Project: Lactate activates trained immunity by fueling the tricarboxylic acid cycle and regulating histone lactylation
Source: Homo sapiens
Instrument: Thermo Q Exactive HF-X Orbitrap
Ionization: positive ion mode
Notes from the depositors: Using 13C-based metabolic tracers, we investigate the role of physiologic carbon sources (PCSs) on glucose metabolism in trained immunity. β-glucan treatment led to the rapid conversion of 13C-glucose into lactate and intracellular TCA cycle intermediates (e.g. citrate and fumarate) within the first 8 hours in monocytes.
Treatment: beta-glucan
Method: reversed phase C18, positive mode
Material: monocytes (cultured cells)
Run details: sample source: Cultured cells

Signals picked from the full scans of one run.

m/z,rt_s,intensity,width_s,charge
755.4648,363,2.0e4,4,1
723.3607,363,1.1e4,6,3
942.4885,363,6.6e3,7,1
728.0829,363,6.5e3,7,-
716.3061,363,6.4e3,28,-
876.2373,364,9.9e3,9,-
830.0863,364,9.7e3,4,-
706.0174,364,9.1e3,4,-
860.4037,364,8.6e3,5,-
925.4782,364,8.2e3,6,3
746.3744,364,7.3e3,4,-
712.6996,364,7.0e3,4,-
684.3711,364,6.6e3,4,-
770.9126,364,6.6e3,3,2
830.4213,364,6.3e3,4,-
659.0721,364,4.7e4,4,2
658.8213,364,3.5e4,4,2
994.5285,364,1.5e4,7,-
877.9710,364,1.2e4,4,2
760.6351,364,9.8e3,9,-
800.6166,364,9.1e3,6,-
849.4601,364,7.9e3,4,2
765.4141,364,7.7e3,2,3
876.4392,364,7.6e3,4,-
886.4705,364,6.1e3,5,-
682.4491,365,4.5e4,4,1
689.3862,365,2.6e4,4,1
957.0054,365,1.8e4,5,2
860.2040,365,8.2e3,10,-
666.3570,365,8.1e3,3,-
747.7052,366,1.9e4,4,3
827.7596,366,1.2e4,5,3
875.8363,366,1.1e4,8,-
876.0370,366,9.8e3,8,-
768.0676,366,8.7e3,5,3
727.9742,366,8.0e3,6,-
767.3939,366,7.6e3,9,-
678.0810,366,7.6e3,4,-
860.0038,366,7.2e3,6,-
834.0094,366,6.7e3,10,-
952.4902,366,6.1e3,4,1
680.3499,366,6.3e4,5,-
770.7158,366,1.8e4,7,3
946.1318,366,1.1e4,4,-
977.4965,366,7.6e3,12,-
660.0208,366,6.6e3,6,3
704.3649,366,6.5e3,6,-
675.2824,366,6.3e3,4,-
698.6888,367,3.7e4,6,3
681.0177,367,9.9e3,6,-
679.6816,367,8.8e4,6,3
680.6838,367,3.0e4,5,-
829.4456,367,2.0e4,4,2
725.0330,367,1.3e4,2,3
945.4629,367,9.3e3,4,3
918.2179,367,7.7e3,5,-
767.7338,367,6.8e3,5,-
1015.0264,367,6.8e3,4,-
888.4819,367,6.2e3,3,-
892.4511,367,6.2e3,7,3
975.9917,368,3.5e4,10,2
669.8419,368,1.7e4,4,-
826.0684,368,1.4e4,7,3
766.3917,368,1.1e4,5,2
871.4692,368,9.5e3,3,2
669.5909,368,8.7e3,6,-
852.5924,368,7.7e3,4,-
663.4529,368,7.4e3,19,-
991.8693,368,7.0e3,3,-
713.3498,368,6.6e3,4,-
922.7173,368,6.2e3,6,-
789.7150,368,1.6e4,6,-
900.4587,368,1.0e4,11,-
819.9282,368,8.7e3,4,-
957.5612,368,8.2e3,3,1
1015.2778,368,7.9e3,4,-
867.1044,368,7.3e3,6,-
965.4956,368,6.4e3,7,-
684.0192,369,1.7e5,6,3
783.7240,369,3.7e4,6,-
685.3565,369,2.1e4,4,-
677.8508,369,1.1e4,13,-
947.4806,369,1.1e4,6,2
808.5792,369,9.7e3,12,-
724.3737,369,9.1e3,6,-
641.8825,369,8.1e3,7,-
698.2950,369,8.0e3,36,-
902.4604,369,7.5e3,4,-
977.8150,369,6.5e3,11,-
899.7923,369,6.5e3,4,-
879.4268,369,6.3e3,2,-
799.6915,369,1.1e4,6,3
670.0925,369,9.5e3,6,-
791.9040,369,8.1e3,5,2
784.0581,369,7.7e3,6,-
922.2161,369,7.3e3,6,-
652.3469,369,7.2e3,8,-
724.1225,369,6.9e3,5,2
1013.0402,369,6.6e3,5,-
820.1790,369,6.3e3,4,-
961.7327,369,1.2e4,5,-
961.4822,369,9.8e3,4,2
648.8803,369,7.4e3,3,2
969.2144,369,7.1e3,4,-
727.0364,369,6.2e3,6,-
794.7034,369,6.1e3,3,3
783.3901,370,7.6e4,6,-
685.0219,370,4.7e4,6,-
650.3958,370,3.1e4,7,2
968.7138,370,1.5e4,3,-
765.4246,370,1.4e4,4,3
652.8736,370,1.0e4,6,-
948.4828,370,7.4e3,8,-
871.1819,370,7.1e3,4,2
670.3427,370,6.6e3,6,-
962.2353,370,6.5e3,6,-
900.1235,370,6.4e3,5,-
903.4760,370,6.1e3,2,-
979.0249,370,2.7e4,4,2
789.3798,370,2.7e4,4,2
946.0122,370,1.5e4,4,2
825.7563,370,1.2e4,4,3
790.0497,370,1.0e4,8,3
968.4622,370,9.1e3,2,2
755.0231,370,8.6e3,7,-
905.4417,370,8.2e3,4,2
939.4793,370,7.7e3,4,-
940.9780,370,7.4e3,4,2
791.6531,370,6.9e3,6,2
939.7254,371,9.3e3,8,-
896.4467,371,6.9e3,3,2
771.3202,371,3.0e4,3,1
939.9767,371,2.5e4,4,2
796.7442,371,2.3e4,3,3
696.3538,371,1.5e4,5,3
766.0929,371,1.2e4,4,-
710.3790,371,9.7e3,3,-
855.3393,371,9.5e3,4,-
750.3829,371,7.8e3,3,2
746.1463,371,7.4e3,2,-
827.0708,371,7.3e3,9,-
940.2273,372,2.0e4,5,2
693.3638,372,1.2e4,4,-
766.0566,372,1.1e4,8,-
817.0642,372,9.7e3,3,-
1040.0438,372,7.6e3,5,-
753.0430,372,6.9e3,6,3
816.0619,372,1.6e4,4,3
754.6886,372,7.7e3,7,-
1039.5418,373,1.3e4,4,-
888.8053,373,1.1e4,4,1
1045.5445,373,7.1e3,4,-
955.0937,373,6.7e3,4,-
760.7463,373,6.4e3,3,-
995.3100,373,6.2e3,5,-
772.7162,373,2.0e4,7,-
678.0149,373,1.8e4,6,-
734.0363,373,1.5e4,6,1
1039.2909,373,1.2e4,4,2
710.1291,373,8.5e3,8,2
673.4114,373,6.2e3,8,-
866.9373,373,9.0e3,10,-
1039.0398,373,6.2e3,5,-
678.3261,374,7.0e4,4,1
889.1396,374,1.4e4,4,3
811.6560,374,1.2e4,3,2
697.0221,374,8.0e3,5,-
781.7174,374,7.9e3,7,-
722.0272,374,7.2e3,5,3
649.7273,374,6.1e3,4,-
772.3818,374,3.9e4,7,1
786.4393,374,3.2e4,4,1
672.4091,374,2.3e4,8,2
734.3709,374,2.1e4,4,-
673.6884,374,1.6e4,4,3
1043.3388,374,1.4e4,6,-
734.7048,374,1.3e4,5,-
655.3823,374,1.2e4,5,2
678.3504,374,1.1e4,9,-
676.3101,374,1.0e4,4,-
765.7226,374,1.0e4,7,1
682.4492,374,9.2e3,4,-
709.8779,374,7.2e3,6,-
809.9085,374,7.2e3,5,2
766.5358,374,7.0e3,23,-
1014.0502,374,6.8e3,4,-
1027.1940,374,6.2e3,5,-
677.6807,375,1.7e4,4,1
851.1246,375,1.6e4,4,3
671.3763,375,7.3e3,4,-
663.8955,375,6.5e3,10,2
680.4421,375,6.3e3,4,-
1012.1255,375,1.0e4,3,-
811.4054,375,8.7e3,4,2
729.3958,375,7.8e3,4,3
1044.1415,375,7.3e3,4,-
833.4040,375,4.6e4,4,1
1011.7241,375,6.3e3,10,-
855.1087,376,7.2e3,3,3
751.3683,377,1.6e4,6,-
910.9765,377,1.0e4,4,2
1043.9397,377,8.9e3,8,-
869.9495,377,7.7e3,5,-
855.7773,377,7.5e3,4,-
677.8964,377,7.0e3,7,-
777.7367,377,6.5e3,4,3
916.1911,377,6.3e3,7,2
649.3231,377,1.5e4,4,3
854.6465,377,7.1e3,4,-
1043.7400,377,1.3e4,7,-
747.4115,377,8.0e3,5,-
652.5810,377,7.3e3,5,-
751.0343,378,1.7e4,4,-
677.3948,378,1.2e4,7,1
945.9812,378,1.2e4,3,2
911.8055,378,1.1e4,4,-
751.7028,378,1.0e4,5,-
1011.9246,378,8.6e3,7,-
685.9082,378,7.4e3,5,-
694.4214,378,2.0e4,7,2
990.2549,378,8.3e3,9,2
912.1410,378,7.8e3,4,-
995.4746,378,7.4e3,7,-
711.6285,378,7.2e3,5,2
933.0556,378,7.1e3,4,-
768.8676,378,7.0e3,3,-
995.2749,378,7.0e3,4,-
745.7039,378,7.0e3,4,3
652.8316,378,6.6e3,5,-
769.0738,378,6.3e3,5,1
770.3823,378,1.6e4,9,-
746.4087,378,1.2e4,7,-
1043.5387,378,1.1e4,7,-
809.0412,378,8.3e3,9,-
684.5720,378,7.2e3,1,-
670.8661,378,6.9e3,3,-
1008.0289,378,6.4e3,4,2
1012.3250,378,6.2e3,7,-
719.0242,379,1.9e4,4,-
817.4457,379,8.1e3,3,1
995.6748,379,8.0e3,8,-
760.7460,379,7.7e3,3,-
932.8556,379,7.5e3,5,-
798.7034,379,2.9e4,8,-
716.4348,379,1.6e4,7,2
719.6926,379,1.6e4,4,-
845.9653,379,9.9e3,13,-
781.3710,380,2.1e4,5,3
769.4063,380,1.0e4,5,-
699.4080,380,8.6e3,7,2
670.3652,380,8.1e3,4,-
697.3668,380,8.0e3,3,-
990.0039,380,7.2e3,9,-
763.0584,380,1.0e4,7,1
798.3692,380,2.3e4,8,1
862.1724,380,2.1e4,6,-
742.3726,380,9.6e3,4,-
690.3406,380,9.4e3,7,-
763.7272,380,9.3e3,6,-
968.9979,380,8.5e3,6,-
786.3813,380,8.0e3,4,-
690.5411,380,6.2e3,6,-
862.4231,381,2.0e4,6,-
799.0375,381,1.8e4,8,-
845.7639,381,9.5e3,2,-
888.7617,381,7.8e3,4,3
990.5068,381,7.0e3,9,-
955.6716,381,6.7e3,4,-
868.4420,381,6.5e3,5,-
692.6790,381,1.1e4,5,3
968.7478,381,1.1e4,5,-
968.4964,382,2.0e4,4,-
769.2417,382,1.5e4,9,-
808.3724,382,1.1e4,6,3
753.3899,382,6.4e3,4,-
862.6736,382,1.5e4,6,-
763.3932,382,1.1e4,7,-
738.9499,382,9.0e3,6,-
846.3657,382,7.0e3,6,-
663.3527,382,6.5e3,7,-
1018.6837,382,6.1e3,5,-
719.3596,383,3.1e4,6,1
968.2463,383,1.8e4,7,-
791.6693,383,1.5e4,8,2
690.1400,383,1.2e4,6,-
862.9242,383,1.1e4,6,-
861.9217,383,1.0e4,7,-
791.4184,383,1.0e4,9,2
967.9954,383,9.0e3,6,-
981.5007,383,8.8e3,4,-
769.5151,383,7.5e3,7,-
705.0556,383,7.1e3,6,3
685.3528,383,7.1e3,4,-
1035.4978,383,7.0e3,4,3
939.8509,383,6.6e3,13,-
689.7390,383,6.2e3,6,-
689.9393,383,1.4e4,7,-
1042.2734,383,1.1e4,4,2
1042.0230,383,8.5e3,6,2
846.2652,383,7.6e3,16,-
789.1054,383,6.7e3,5,-
852.1634,383,6.6e3,5,-
873.4382,384,1.2e4,4,-
684.6859,384,9.1e3,5,-
665.8357,384,1.9e4,4,2
738.4482,384,1.3e4,8,-
884.0095,384,1.1e4,4,2
939.6281,384,9.9e3,2,3
895.0589,384,9.5e3,8,1
689.0477,384,9.1e3,4,-
826.3318,384,8.8e3,2,-
1002.2598,384,8.0e3,8,-
854.4308,384,7.7e3,2,-
768.9686,384,7.6e3,3,-
813.7825,384,7.5e3,12,-
940.1833,384,7.4e3,7,-
940.0732,384,7.3e3,7,-
809.3765,384,7.3e3,8,-
982.0004,384,7.0e3,3,-
908.5650,384,6.9e3,7,-
978.6856,384,6.8e3,4,-
721.4211,384,6.8e3,8,-
677.6951,384,2.0e4,5,-
826.0593,384,1.1e4,2,-
872.7698,384,9.0e3,4,3
1008.0093,384,6.9e3,4,2
853.0576,384,6.7e3,7,-
751.3946,384,6.4e3,4,2
769.1508,385,1.3e4,6,-
678.0295,385,1.1e4,5,3
845.8644,385,6.8e3,4,-
962.1998,385,2.3e4,4,3
968.5197,385,2.0e4,4,2
702.0228,385,1.7e4,5,-
909.8440,385,1.3e4,5,-
681.9704,385,1.2e4,6,-
746.8022,385,1.1e4,10,-
826.1501,385,1.1e4,11,-
646.0137,385,1.0e4,4,3
689.2788,385,9.4e3,5,-
910.1790,385,8.6e3,4,-
854.0975,385,8.4e3,5,-
1018.2819,385,7.4e3,7,-
897.0598,385,7.3e3,10,-
897.2596,385,7.2e3,2,-
1009.5103,385,6.2e3,7,-
677.3610,386,1.9e4,5,1
640.6570,386,1.1e4,4,3
769.0576,386,8.8e3,5,-
681.7699,386,6.8e3,9,-
702.3574,386,1.8e4,5,-
909.5106,386,1.5e4,4,-
846.1654,386,1.3e4,6,-
846.0655,386,1.1e4,6,-
962.8679,386,1.0e4,5,-
689.2017,386,7.1e3,12,-
922.3954,386,6.1e3,2,-
814.1462,387,4.9e4,13,-
895.4602,387,4.7e4,9,-
813.8735,387,2.2e4,5,-
995.1779,387,1.9e4,9,-
895.8609,387,1.5e4,10,-
895.1600,387,1.3e4,6,-
688.9708,387,1.2e4,6,-
702.6915,387,1.1e4,5,-
875.4768,387,8.2e3,3,-
743.3957,387,8.1e3,3,-
769.3326,387,7.6e3,11,-
963.2022,387,7.3e3,4,-
908.6649,387,7.2e3,7,2
825.7877,387,7.0e3,3,-
825.8776,387,6.7e3,12,-
757.3884,387,6.6e3,4,-
999.5106,387,6.6e3,4,-
1002.0088,387,6.5e3,7,2
1037.9439,387,6.5e3,4,-
895.5603,387,4.6e4,6,-
746.2183,387,2.2e4,6,3
814.6015,387,1.4e4,6,1
825.9687,387,9.6e3,2,-
682.3713,387,7.8e3,7,-
815.6918,387,7.7e3,7,-
743.4345,387,7.2e3,5,-
788.9630,387,6.4e3,5,-
814.0552,388,5.1e4,10,-
895.3599,388,4.6e4,7,-
814.2372,388,4.4e4,15,-
814.3279,388,4.1e4,10,-
785.4128,388,3.8e4,3,2
813.9645,388,3.7e4,8,-
814.4194,388,3.5e4,6,1
746.4685,388,3.3e4,7,-
895.6603,388,3.3e4,10,-
746.3015,388,3.2e4,7,3
895.2601,388,3.1e4,5,2
746.7196,388,2.3e4,4,-
895.9613,388,1.9e4,6,1
920.2892,388,1.8e4,6,3
961.8648,388,1.6e4,5,-
843.4603,388,1.6e4,4,1
